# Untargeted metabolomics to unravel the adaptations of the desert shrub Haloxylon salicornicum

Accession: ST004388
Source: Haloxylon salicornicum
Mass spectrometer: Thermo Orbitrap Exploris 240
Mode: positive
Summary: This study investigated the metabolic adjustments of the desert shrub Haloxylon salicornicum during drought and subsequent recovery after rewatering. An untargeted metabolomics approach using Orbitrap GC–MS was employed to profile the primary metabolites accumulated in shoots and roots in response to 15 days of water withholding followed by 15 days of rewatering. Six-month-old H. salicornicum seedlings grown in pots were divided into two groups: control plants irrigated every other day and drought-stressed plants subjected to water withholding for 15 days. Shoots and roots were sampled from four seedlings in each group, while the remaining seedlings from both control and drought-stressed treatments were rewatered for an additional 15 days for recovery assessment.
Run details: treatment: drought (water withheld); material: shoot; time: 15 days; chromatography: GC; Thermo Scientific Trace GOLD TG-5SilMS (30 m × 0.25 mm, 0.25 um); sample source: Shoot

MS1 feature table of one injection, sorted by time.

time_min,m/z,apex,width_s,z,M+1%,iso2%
21.98,127.058,1.7e7,9,-,-,-
21.98,58.023,1.7e7,5,-,-,-
21.98,218.072,9.7e6,9,-,-,-
21.98,272.120,5.3e7,10,-,-,-
21.98,111.026,1.7e7,8,-,-,-
21.98,153.037,1.3e7,8,-,-,-
21.98,215.092,3.0e7,10,-,-,-
21.98,273.116,1.7e7,10,-,-,-
21.98,157.068,6.2e7,10,-,-,-
21.98,192.093,1.4e7,10,-,-,-
21.98,230.116,1.8e7,10,-,-,-
21.99,183.047,3.8e7,10,1,13,8
21.99,155.089,2.1e7,10,-,-,-
21.99,103.058,5.4e7,10,-,-,-
21.99,153.073,4.3e7,10,-,-,-
21.99,109.029,2.9e7,10,-,-,-
21.99,258.104,2.6e7,10,-,-,-
21.99,332.160,1.6e7,10,-,-,-
21.99,181.068,1.5e7,10,-,-,-
21.99,133.014,2.9e7,10,-,-,-
21.99,59.031,6.9e7,1,-,-,-
21.99,55.018,1.8e7,9,-,-,-
21.99,303.163,1.4e7,10,-,-,-
22.00,151.042,4.9e7,10,-,-,-
22.00,117.037,4.6e7,11,-,-,-
22.00,255.087,1.6e7,10,-,-,-
22.00,81.034,6.5e7,1,-,-,-
22.00,59.031,6.9e7,0,-,-,-
22.00,73.042,1.9e7,2,-,-,-
22.00,77.005,1.6e7,8,-,-,-
22.01,73.051,3.3e7,1,-,-,-
22.01,59.031,6.8e7,0,-,-,-
22.01,73.001,1.2e7,1,-,-,-
22.01,150.044,6.7e7,10,-,-,-
22.01,73.042,1.8e7,1,-,-,-
22.01,81.034,6.5e7,1,-,-,-
22.01,221.085,2.1e7,8,-,-,-
22.02,361.147,1.7e7,2,-,-,-
22.02,219.104,2.8e7,11,1,15,-
22.02,133.050,1.4e7,9,-,-,-
